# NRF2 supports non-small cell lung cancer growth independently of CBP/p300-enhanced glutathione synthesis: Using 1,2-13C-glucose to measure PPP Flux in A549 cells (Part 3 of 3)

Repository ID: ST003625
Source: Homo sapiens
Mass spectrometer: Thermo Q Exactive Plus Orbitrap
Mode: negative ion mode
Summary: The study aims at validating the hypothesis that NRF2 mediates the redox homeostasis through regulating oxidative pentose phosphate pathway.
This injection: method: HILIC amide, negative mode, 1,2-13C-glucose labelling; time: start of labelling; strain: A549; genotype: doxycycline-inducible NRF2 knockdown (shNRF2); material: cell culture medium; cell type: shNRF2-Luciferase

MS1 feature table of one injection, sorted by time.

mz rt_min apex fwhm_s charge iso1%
164.011 6.56 3.8e5 55 - -
76.969 6.56 1.5e5 1 - -
137.026 6.56 1.3e5 4 - -
120.021 6.56 1.3e5 4 - -
116.933 6.57 4.2e5 14 - -
377.062 6.57 4.0e5 8 - -
243.033 6.57 2.3e5 6 - -
94.979 6.58 1.5e6 6 - -
117.000 6.58 8.7e4 5 - -
76.969 6.58 1.4e5 2 - -
96.968 6.59 1.2e6 2 - -
99.924 6.59 1.7e5 2 - -
155.063 6.59 1.2e5 5 - -
125.899 6.59 1.8e5 3 - -
106.040 6.60 3.5e5 2 - -
154.940 6.61 9.9e4 1 - -
68.013 6.61 2.9e5 1 - -
76.969 6.61 1.1e5 1 - -
173.031 6.62 9.3e4 5 - -
155.946 6.62 2.1e5 28 - -
83.024 6.63 1.1e6 1 - -
68.013 6.63 3.8e5 1 - -
106.040 6.63 3.4e5 1 - -
109.039 6.63 2.2e5 1 - -
97.039 6.63 1.4e5 2 - -
98.023 6.63 4.5e5 1 - -
75.007 6.63 3.4e5 1 - -
76.969 6.63 1.3e5 2 - -
85.003 6.63 8.6e4 3 - -
60.019 6.64 2.2e5 3 - -
60.001 6.64 1.6e5 4 - -
99.924 6.64 2.2e5 4 - -
120.021 6.65 1.2e5 3 - -
96.968 6.66 1.4e6 3 - -
384.724 6.66 1.1e5 7 - -
94.979 6.66 1.5e6 6 - -
114.934 6.66 9.7e5 8 - -
60.031 6.66 1.6e5 3 - -
116.968 6.66 1.6e5 2 - -
155.063 6.66 1.3e5 3 - -
